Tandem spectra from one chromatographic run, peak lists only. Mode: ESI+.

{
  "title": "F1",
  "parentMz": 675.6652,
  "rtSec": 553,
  "masses": [360.3506, 640.6251, 658.6376, 675.6623],
  "heights": [40, 100, 5, 15]
}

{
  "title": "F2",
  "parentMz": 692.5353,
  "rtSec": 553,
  "masses": [165.0907, 264.1744, 301.1394, 302.1430, 413.2634, 414.2666, 680.6160, 692.5400],
  "heights": [2, 4, 32, 22, 73, 100, 1, 37]
}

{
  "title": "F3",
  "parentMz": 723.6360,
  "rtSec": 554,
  "masses": [59.0627, 88.1136, 282.2703, 301.1263, 424.3762, 439.2062, 495.2624, 550.5121, 551.3250, 564.5099, 607.3898, 608.5533, 663.4489, 663.6528, 664.4264, 664.4544, 664.6446, 665.6290, 665.6559, 681.6146, 681.6314, 688.6428, 688.6666, 688.7075, 705.6911, 706.4965, 706.6357, 706.7147, 723.6345],
  "heights": [8, 1, 1, 1, 1, 1, 7, 1, 7, 1, 11, 1, 45, 2, 1, 1, 1, 1, 3, 1, 2, 1, 1, 1, 1, 8, 1, 1, 100]
}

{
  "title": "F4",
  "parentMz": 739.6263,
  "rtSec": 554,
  "masses": [59.0611, 80.9477, 413.2648, 440.3878, 441.3853, 521.4417, 522.4456, 556.5068, 581.5419, 679.6028, 679.6284, 680.4945, 680.6238, 681.6217, 704.5856, 721.7026, 722.6027],
  "heights": [3, 10, 9, 3, 3, 4, 3, 3, 4, 3, 4, 4, 82, 100, 5, 3, 4]
}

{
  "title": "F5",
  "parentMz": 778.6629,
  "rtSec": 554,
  "masses": [59.0617, 164.9856, 193.0146, 209.0117, 221.0462, 237.0426, 419.2383, 461.2946, 461.3208, 473.3279, 477.2930, 479.3095, 489.3331, 491.3427, 549.4710, 549.4933, 579.5293, 642.6161, 680.6105, 696.5909, 701.5488, 701.5886, 713.5465, 713.5823, 719.4467, 725.6075, 725.7227, 731.5887, 743.6166, 743.7009, 760.6495, 760.6843, 761.6294, 761.7091, 776.1489, 778.6560],
  "heights": [1, 1, 1, 1, 7, 3, 1, 3, 1, 12, 1, 1, 1, 3, 1, 4, 1, 1, 1, 10, 2, 1, 1, 1, 2, 5, 1, 2, 56, 1, 2, 1, 11, 1, 1, 100]
}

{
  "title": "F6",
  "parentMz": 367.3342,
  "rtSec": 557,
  "masses": [67.0575, 81.0717, 88.0771, 88.1127, 89.0780, 89.1160, 105.0706, 107.0821, 109.1037, 131.0855, 133.1003, 135.1160, 137.1339, 145.1003, 147.1180, 157.1006, 159.1175, 161.1326, 199.1415, 213.1691, 219.2139, 241.1958, 247.2420, 255.2044, 261.2575, 271.2423, 273.2614, 280.0983, 311.2784, 322.3089, 367.3355],
  "heights": [1, 2, 1, 100, 1, 33, 1, 1, 2, 2, 2, 1, 1, 4, 3, 2, 5, 1, 1, 2, 1, 1, 2, 3, 1, 1, 1, 2, 1, 6, 97]
}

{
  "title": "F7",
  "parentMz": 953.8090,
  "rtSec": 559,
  "masses": [59.0628, 149.0223, 205.0882, 279.1584, 296.1943, 360.3418, 622.3065, 640.6261, 658.6450, 675.6646, 675.7218, 680.6121, 681.6158, 767.5974, 779.5052, 837.6664, 837.6943, 846.5266, 868.5430, 875.6105, 891.6014, 893.5663, 893.6149, 893.6444, 895.7236, 906.6635, 923.6631, 936.6499, 936.6832],
  "heights": [2, 8, 9, 43, 2, 8, 2, 100, 6, 45, 1, 2, 1, 3, 2, 5, 5, 4, 2, 2, 2, 2, 1, 3, 2, 2, 1, 3, 3]
}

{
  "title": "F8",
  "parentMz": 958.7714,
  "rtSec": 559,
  "masses": [301.1399, 663.4491, 680.6208, 958.7712],
  "heights": [26, 2, 100, 72]
}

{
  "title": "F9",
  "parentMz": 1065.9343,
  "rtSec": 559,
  "masses": [113.1336, 149.0227, 167.0361, 261.1469, 279.1570, 308.2999, 360.3483, 391.2846, 408.3084, 639.3126, 640.6281, 658.6279, 675.6254, 675.6761, 680.5826, 1065.9303],
  "heights": [3, 14, 3, 5, 11, 2, 5, 100, 6, 1, 81, 2, 2, 20, 3, 49]
}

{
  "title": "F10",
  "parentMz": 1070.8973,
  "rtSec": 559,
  "masses": [413.2646, 663.4457, 663.4735, 680.6187, 1070.8912],
  "heights": [73, 2, 2, 90, 100]
}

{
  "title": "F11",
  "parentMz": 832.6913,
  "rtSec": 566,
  "masses": [88.1130, 184.0717, 313.2704, 355.0719, 521.4557, 523.4731, 533.4177, 545.4548, 547.4698, 549.4868, 559.4318, 573.4867, 575.5012, 577.5111, 601.5152, 603.5301, 627.5319, 649.5132, 772.7704, 773.5070, 815.6296, 815.6741, 832.6966],
  "heights": [1, 3, 1, 1, 19, 4, 1, 1, 2, 8, 1, 3, 4, 1, 6, 4, 1, 7, 1, 9, 1, 5, 100]
}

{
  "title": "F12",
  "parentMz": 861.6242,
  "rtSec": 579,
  "masses": [88.1114, 184.0691, 547.4581, 547.4775, 548.4774, 549.4875, 550.4895, 562.4371, 573.4874, 573.5280, 574.4901, 575.5025, 576.5026, 590.5007, 601.5179, 601.5452, 602.5175, 604.5406, 604.5542, 705.5177, 760.5774, 844.7115, 845.6613, 861.6336],
  "heights": [2, 1, 1, 1, 1, 4, 6, 1, 3, 1, 8, 8, 12, 1, 4, 2, 15, 1, 1, 1, 2, 5, 1, 100]
}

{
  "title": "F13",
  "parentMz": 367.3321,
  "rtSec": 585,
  "masses": [88.1128, 89.1162, 280.0914, 322.3076],
  "heights": [100, 33, 1, 3]
}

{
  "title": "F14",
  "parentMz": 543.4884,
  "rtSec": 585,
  "masses": [69.0706, 81.0750, 93.0728, 95.0834, 109.0991, 135.1261, 149.1366, 159.1106, 161.1296, 163.1461, 185.1322, 201.1616, 215.1860, 225.0069, 225.1678, 226.0014, 240.1911, 241.9903, 245.2320, 265.1027, 267.1974, 295.2286, 325.2696, 325.2899, 327.2964, 351.2939, 393.3479, 407.3774, 483.1694, 483.1803, 496.2953, 508.3279, 508.3647, 525.2332, 526.3660, 543.4906],
  "heights": [1, 2, 2, 2, 2, 1, 1, 1, 1, 2, 2, 2, 3, 2, 2, 4, 2, 1, 3, 3, 1, 4, 1, 1, 2, 1, 3, 1, 2, 3, 1, 13, 2, 1, 3, 100]
}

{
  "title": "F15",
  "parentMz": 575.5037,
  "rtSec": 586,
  "masses": [121.1009, 149.0239, 150.0267, 205.0879, 206.0885, 239.2352, 279.1575, 280.1623, 297.1897, 515.1858, 557.5626, 575.4998],
  "heights": [1, 16, 5, 11, 6, 1, 22, 24, 3, 1, 1, 100]
}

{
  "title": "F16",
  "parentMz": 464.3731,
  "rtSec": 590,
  "masses": [73.0480, 74.0985, 88.1128, 343.0009, 343.0193, 391.2858, 429.3514, 431.0742, 447.1077, 447.3390, 464.3705],
  "heights": [2, 80, 5, 3, 6, 5, 3, 5, 7, 4, 100]
}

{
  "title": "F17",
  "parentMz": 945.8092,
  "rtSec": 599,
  "masses": [201.1622, 203.1781, 204.1809, 269.2250, 270.2290, 285.2207, 287.2352, 288.2396, 337.2730, 338.2762, 339.2876, 340.2908, 361.2720, 597.4827, 598.4865, 599.5016, 600.5027, 621.4870, 622.4861, 623.5005, 624.5043, 625.5151, 626.5201, 645.4872, 646.4867, 647.4998, 648.5024, 649.5214, 650.5192, 910.7338, 928.7442, 942.7535],
  "heights": [2, 6, 2, 6, 3, 2, 7, 3, 12, 6, 6, 4, 3, 3, 6, 8, 14, 3, 6, 57, 100, 15, 28, 3, 8, 7, 16, 2, 5, 4, 46, 6]
}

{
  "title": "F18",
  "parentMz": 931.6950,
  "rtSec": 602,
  "masses": [102.1283, 104.0681, 438.2041, 576.5129, 603.5810, 849.6920, 854.7238, 866.5920, 871.5962, 873.6671, 873.6954, 910.9404, 913.8629, 914.7276, 914.7548, 914.8466, 914.8988, 929.7587],
  "heights": [1, 1, 1, 2, 2, 100, 2, 3, 3, 3, 2, 2, 1, 2, 1, 3, 1, 3]
}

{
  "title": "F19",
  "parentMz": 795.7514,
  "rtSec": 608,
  "masses": [494.4284, 495.4394, 496.4438, 521.4540, 522.4586, 523.4720, 524.4740, 536.4763, 549.4879, 550.4883, 551.5030, 552.5032, 577.5194, 578.5215, 606.5535, 778.7004, 793.2032],
  "heights": [3, 37, 59, 58, 100, 22, 41, 1, 26, 58, 4, 11, 23, 63, 2, 4, 1]
}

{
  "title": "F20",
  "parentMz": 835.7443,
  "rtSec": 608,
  "masses": [59.0637, 184.0652, 535.4821, 538.4994, 547.4745, 549.4936, 553.4554, 555.4811, 555.5071, 561.4819, 564.5101, 569.4352, 575.5046, 576.4780, 576.5143, 577.4947, 579.4929, 581.5341, 601.5172, 652.6008, 776.5195, 776.5835, 776.6129, 817.8047, 818.7033, 825.6976, 833.0861, 835.7414],
  "heights": [3, 1, 1, 1, 1, 1, 1, 1, 1, 1, 1, 1, 2, 1, 1, 1, 1, 1, 1, 2, 1, 2, 1, 1, 2, 4, 1, 100]
}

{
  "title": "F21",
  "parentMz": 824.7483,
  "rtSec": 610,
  "masses": [184.0740, 522.4616, 523.4634, 524.4689, 525.4735, 525.5123, 526.4620, 526.4839, 527.4865, 548.4756, 549.4404, 549.4808, 550.4770, 551.4907, 552.4890, 552.5209, 553.5070, 554.5399, 576.5099, 577.5087, 578.5132, 579.5172, 581.5215, 605.5639, 745.7541, 747.6111, 765.5801, 765.6403, 807.7231, 824.7515],
  "heights": [2, 2, 4, 6, 9, 1, 1, 6, 2, 4, 1, 7, 11, 9, 5, 1, 4, 1, 1, 5, 8, 5, 2, 1, 1, 1, 2, 1, 2, 100]
}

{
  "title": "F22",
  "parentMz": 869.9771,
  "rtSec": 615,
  "masses": [184.0737, 264.2553, 264.2691, 265.2692, 266.2753, 523.4670, 548.4782, 571.4622, 571.4741, 572.4747, 575.4903, 575.5300, 576.4938, 578.5255, 579.5256, 588.6040, 589.4706, 589.5939, 595.4774, 597.5009, 598.5131, 601.5318, 782.5672, 782.6226, 809.6263, 811.6189, 811.6516, 834.7372, 851.8062, 853.7015, 866.9571],
  "heights": [18, 8, 6, 11, 7, 12, 7, 6, 11, 15, 17, 12, 6, 6, 8, 28, 6, 23, 19, 21, 9, 13, 100, 12, 8, 19, 8, 8, 30, 11, 10]
}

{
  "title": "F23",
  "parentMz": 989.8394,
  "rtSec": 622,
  "masses": [59.0627, 549.5018, 575.5066, 625.5235, 647.5159, 673.4789, 853.7311, 855.7522, 904.7388, 904.8080, 929.7312, 930.7057, 930.7455, 931.7619, 953.7510, 971.8850, 972.6638, 972.8716],
  "heights": [3, 1, 3, 3, 1, 1, 1, 1, 40, 2, 100, 2, 1, 23, 2, 2, 2, 2]
}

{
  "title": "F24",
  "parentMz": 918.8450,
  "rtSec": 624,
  "masses": [88.1128, 603.5369, 605.5512, 612.8865, 613.8905, 614.8947, 615.8939, 918.8454],
  "heights": [13, 2, 1, 8, 100, 42, 2, 49]
}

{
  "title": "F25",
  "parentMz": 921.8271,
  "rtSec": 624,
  "masses": [88.1126, 89.1148, 575.4998, 577.5101, 600.4977, 604.5236, 605.5381, 611.8842, 613.8846, 614.8948, 615.8978, 616.8990, 617.9056, 624.5032, 633.8668, 665.4468, 853.7149, 855.7031, 862.7894, 879.7310, 886.8351, 889.6630, 918.8516, 921.8389],
  "heights": [7, 2, 3, 1, 2, 1, 2, 1, 4, 20, 32, 31, 3, 1, 3, 1, 3, 2, 1, 4, 1, 1, 1, 100]
}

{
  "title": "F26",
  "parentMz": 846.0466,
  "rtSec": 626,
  "masses": [184.0704, 184.0797, 473.3347, 547.4597, 548.4707, 549.4807, 589.5286, 600.5051, 758.5565, 758.6031, 787.6167, 828.7283],
  "heights": [13, 3, 19, 37, 10, 30, 15, 16, 100, 6, 30, 12]
}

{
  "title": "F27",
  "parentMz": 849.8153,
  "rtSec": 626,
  "masses": [239.2364, 263.2360, 264.2393, 313.2737, 314.2778, 548.4746, 549.4884, 550.4916, 551.5034, 552.5067, 575.5032, 576.5071, 577.5195, 578.5225, 603.5351, 604.5392, 814.7372, 832.7469, 847.0629],
  "heights": [2, 2, 1, 2, 1, 2, 21, 37, 32, 55, 58, 100, 16, 33, 3, 8, 1, 5, 2]
}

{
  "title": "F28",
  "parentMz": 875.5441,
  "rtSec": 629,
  "masses": [239.2360, 245.2269, 263.2370, 264.2408, 265.2533, 266.2571, 313.2736, 314.2765, 337.2730, 339.2899, 340.2913, 551.5038, 552.5065, 573.4860, 574.4932, 575.5031, 576.5059, 577.5182, 578.5209, 579.5318, 580.5331, 601.5179, 602.5214, 603.5326, 604.5374, 840.7488, 857.7529, 858.7628, 872.9849],
  "heights": [2, 2, 5, 2, 3, 1, 4, 2, 1, 3, 2, 2, 3, 2, 4, 72, 92, 70, 89, 2, 3, 70, 100, 9, 15, 6, 2, 28, 4]
}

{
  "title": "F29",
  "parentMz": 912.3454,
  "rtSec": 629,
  "masses": [264.2678, 577.5126, 589.5175, 591.5264, 599.5020, 601.5161, 603.5268, 606.8481, 607.8548, 608.8591, 609.8650, 610.8724, 611.8789, 612.6035, 612.8842, 613.5245, 613.8919, 614.6225, 625.5149, 627.5355, 894.8642, 895.7650, 895.7990],
  "heights": [5, 3, 5, 37, 3, 6, 7, 8, 83, 100, 94, 60, 43, 2, 23, 7, 11, 6, 9, 5, 48, 5, 3]
}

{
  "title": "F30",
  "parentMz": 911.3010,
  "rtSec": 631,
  "masses": [315.2667, 578.5117, 605.8251, 605.8467, 606.8474, 607.8544, 608.8604, 609.8657, 610.8679, 611.8714, 612.8784, 613.8943, 625.5074, 628.5381, 829.7387, 905.7573, 911.3050],
  "heights": [1, 1, 1, 1, 10, 13, 13, 9, 7, 5, 3, 1, 1, 1, 1, 5, 100]
}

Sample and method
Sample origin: Homo sapiens
Clinical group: fatty liver disease (NAFLD)
Material: serum
Method: positive mode QTOF
Treatment: subcutaneous leptin
Time: 12 months
Data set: Metabolomics Workbench ST000677 - GNPS - Nonalcoholic steatohepatitis (NASH) changes with S.Q. Leptin administrations
Repository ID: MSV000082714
